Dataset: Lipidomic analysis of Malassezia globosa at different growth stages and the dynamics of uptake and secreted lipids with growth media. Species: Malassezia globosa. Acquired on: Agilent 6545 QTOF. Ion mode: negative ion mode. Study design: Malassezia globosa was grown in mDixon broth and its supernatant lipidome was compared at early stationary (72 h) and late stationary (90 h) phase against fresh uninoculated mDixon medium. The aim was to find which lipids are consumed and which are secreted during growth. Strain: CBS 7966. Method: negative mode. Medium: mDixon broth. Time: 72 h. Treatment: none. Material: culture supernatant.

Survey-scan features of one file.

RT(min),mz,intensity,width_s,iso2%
10.32,155.018,8.9e2,3,-
10.36,489.310,1.2e3,2,-
10.38,189.023,9.2e2,2,-
10.39,235.023,1.3e3,4,-
10.39,701.587,1.0e3,8,-
10.40,132.013,1.5e3,4,-
10.40,219.029,1.1e3,3,-
10.41,116.928,1.0e3,4,-
10.42,516.328,1.2e3,9,-
10.43,176.020,1.1e3,6,-
10.45,177.016,1.2e3,2,-
10.46,161.004,1.0e3,6,-
10.46,145.015,9.8e2,1,-
10.47,233.029,1.1e3,3,-
10.48,234.025,1.3e3,3,-
10.50,185.011,9.1e2,6,-
10.51,132.013,1.5e3,5,-
10.51,235.023,1.1e3,5,-
10.53,293.180,1.3e3,3,-
10.54,811.202,1.7e3,8,-
10.54,859.190,1.5e3,5,-
10.54,856.194,8.9e2,12,-
10.54,116.025,1.3e3,2,-
10.54,217.035,1.0e3,12,-
10.55,858.191,1.7e3,6,-
10.55,234.027,1.3e3,2,-
10.55,275.018,9.0e2,4,-
10.56,207.010,1.2e3,3,-
10.56,857.191,1.9e3,8,-
10.59,186.007,2.0e3,12,-
10.60,103.001,1.5e3,4,-
10.61,176.020,9.6e2,2,-
10.61,159.021,9.1e2,6,-
10.61,193.010,9.0e2,4,-
10.63,189.022,8.9e2,9,-
10.65,142.924,1.1e3,3,-
10.68,104.001,9.3e2,8,-
10.70,105.017,1.4e3,4,-
10.71,149.004,1.4e3,4,-
10.71,132.923,1.6e3,3,-
10.76,139.007,1.2e3,2,-
10.78,234.026,1.2e3,4,-
10.79,146.013,1.6e3,8,-
10.79,461.311,1.1e3,5,-
10.80,190.019,1.4e3,2,-
10.80,694.543,1.1e3,6,-
10.80,219.010,1.1e3,4,-
10.82,119.025,1.0e3,2,-
10.82,489.323,9.2e2,4,-
10.84,104.998,1.8e3,5,-
10.84,168.836,1.6e3,2,-
10.85,107.025,9.2e2,4,-
10.85,103.002,1.9e3,9,-
10.85,247.026,1.1e3,4,-
10.87,165.041,9.6e2,6,-
10.87,945.206,9.3e2,6,67
10.88,160.009,1.2e3,5,-
10.89,223.029,9.8e2,9,-
10.89,174.829,9.3e2,1,-
10.90,265.149,9.6e2,5,-
10.90,247.023,1.5e3,7,-
10.91,239.060,1.8e3,5,-
10.91,156.014,1.4e3,3,-
10.92,172.830,1.5e3,3,-
10.93,247.027,1.1e3,2,-
10.95,218.032,1.5e3,11,-
10.96,175.021,1.8e3,8,-
10.96,714.570,1.4e3,4,-
10.97,154.984,1.0e3,4,-
10.98,263.036,9.3e2,7,-
11.00,247.024,1.7e3,9,-
11.00,230.015,1.1e3,6,-
11.00,177.003,1.1e3,4,-
11.02,142.925,9.3e2,4,-
11.03,109.041,1.1e3,9,-
11.04,217.035,1.1e3,16,-
11.07,221.024,1.0e3,8,-
11.08,220.028,1.5e3,4,-
11.08,161.004,1.1e3,6,-
11.11,193.011,9.4e2,13,-
11.12,219.049,1.1e3,6,-
11.12,218.015,9.7e2,2,-
11.12,158.025,9.3e2,12,-
11.14,234.026,1.6e3,3,-
11.14,206.014,1.1e3,9,-
11.19,601.485,1.2e3,4,-
11.19,263.036,9.4e2,4,-
11.20,247.022,1.1e3,2,-
11.21,173.010,1.2e3,4,-
11.23,125.899,1.4e3,3,-
11.24,159.022,9.2e2,2,-
11.24,105.017,1.5e3,2,-
11.24,265.148,1.0e3,4,-
11.25,177.002,9.3e2,5,-
11.26,489.315,1.5e3,35,-
11.27,146.012,1.6e3,2,-
11.28,116.026,1.2e3,3,-
11.28,160.009,9.9e2,4,-
11.28,262.039,9.6e2,10,-
11.30,148.008,1.6e3,4,-
11.32,219.028,1.7e3,3,-
11.32,189.022,9.5e2,5,-
11.32,147.008,2.0e3,4,-
11.32,247.061,9.5e2,18,-
11.34,116.928,9.4e2,13,-
11.35,247.025,1.5e3,8,-
11.35,112.007,1.4e3,6,-
11.35,129.001,1.1e3,4,-
11.36,559.330,1.2e3,14,-
11.36,158.024,1.1e3,2,-
11.37,245.028,9.1e2,8,-
11.39,627.501,1.4e3,5,-
11.41,248.024,2.1e3,3,-
11.42,233.029,9.6e2,11,-
11.43,159.021,1.1e3,2,-
11.44,139.007,1.2e3,2,-
11.46,235.023,1.3e3,8,-
11.47,116.025,1.1e3,2,-
11.48,128.998,1.3e3,5,-
11.51,104.997,1.5e3,7,-
11.51,517.321,1.2e3,2,-
11.52,136.862,1.1e3,10,-
11.53,231.012,1.0e3,3,-
11.54,245.029,9.8e2,2,-
11.55,489.315,1.3e3,8,-
11.57,177.002,1.0e3,4,-
11.59,104.001,9.3e2,10,-
11.60,132.923,1.4e3,7,-
11.60,983.995,9.9e2,3,-
11.60,185.010,1.1e3,3,-
11.61,234.027,1.7e3,2,-
11.61,673.543,1.6e3,5,-
11.62,119.026,1.1e3,9,-
11.62,149.005,1.3e3,4,-
11.63,132.013,2.2e3,3,-
11.63,339.328,8.9e2,9,-
11.66,207.010,1.2e3,2,-
11.66,173.011,9.8e2,4,-
11.66,202.003,9.1e2,4,-
11.67,915.602,1.2e3,4,-
11.67,247.062,1.0e3,11,-
11.68,461.310,1.0e3,14,-
11.70,573.361,9.9e2,3,-
11.71,139.008,1.1e3,4,-
11.71,189.022,9.3e2,2,-
11.71,417.323,1.3e3,5,-
11.72,544.351,1.4e3,6,-
11.72,185.010,1.0e3,3,-
11.72,572.363,9.2e2,5,-
11.73,655.527,9.9e2,7,-
11.76,274.021,9.7e2,17,-
11.77,201.055,9.9e2,8,-
11.78,969.005,8.9e2,4,-
11.80,128.999,1.4e3,4,-
11.80,231.013,1.2e3,7,-
11.81,191.016,1.6e3,4,-
11.81,731.624,1.4e3,7,-
11.82,249.022,1.7e3,10,-
11.83,129.021,2.2e3,3,-
11.83,219.010,9.7e2,6,-
11.84,104.021,9.0e2,4,-
11.85,746.612,1.5e3,10,-
11.85,160.010,9.0e2,3,-
11.87,104.997,1.3e3,2,-
11.88,709.649,2.0e3,8,-
11.88,159.022,9.7e2,8,-
11.88,206.014,1.2e3,21,-
11.89,930.213,1.0e3,7,-
11.89,961.221,9.0e2,4,-
11.90,931.209,2.2e3,7,78
11.90,959.223,1.1e3,4,-
11.91,177.016,9.5e2,4,-
11.92,461.311,1.8e3,4,-
11.92,339.201,2.2e3,3,-
11.92,861.220,1.0e3,3,-
11.93,885.222,1.8e3,6,55
11.93,104.997,1.4e3,1,-
11.93,201.056,9.4e2,4,-
11.94,161.004,1.3e3,4,-
11.94,219.049,8.9e2,40,-
11.95,217.035,1.1e3,5,-
11.96,173.010,1.1e3,6,-
11.99,112.006,1.6e3,4,-
11.99,218.928,1.4e3,4,-
11.99,293.179,1.3e3,3,-
12.02,128.998,1.1e3,6,-
12.03,233.030,1.3e3,3,-
12.06,247.062,1.2e3,6,-
12.06,517.320,1.6e3,3,-
12.08,231.013,9.9e2,8,-
12.09,115.921,1.8e3,3,-
12.09,177.002,1.2e3,5,-
12.09,262.039,1.1e3,3,-
12.12,529.326,9.1e2,4,-
12.12,313.079,1.1e3,3,-
12.12,239.060,9.8e2,4,-
12.13,559.330,1.4e3,25,-
12.13,1019.226,9.1e2,6,70
12.13,335.013,8.9e2,6,-
12.14,221.024,9.0e2,8,-
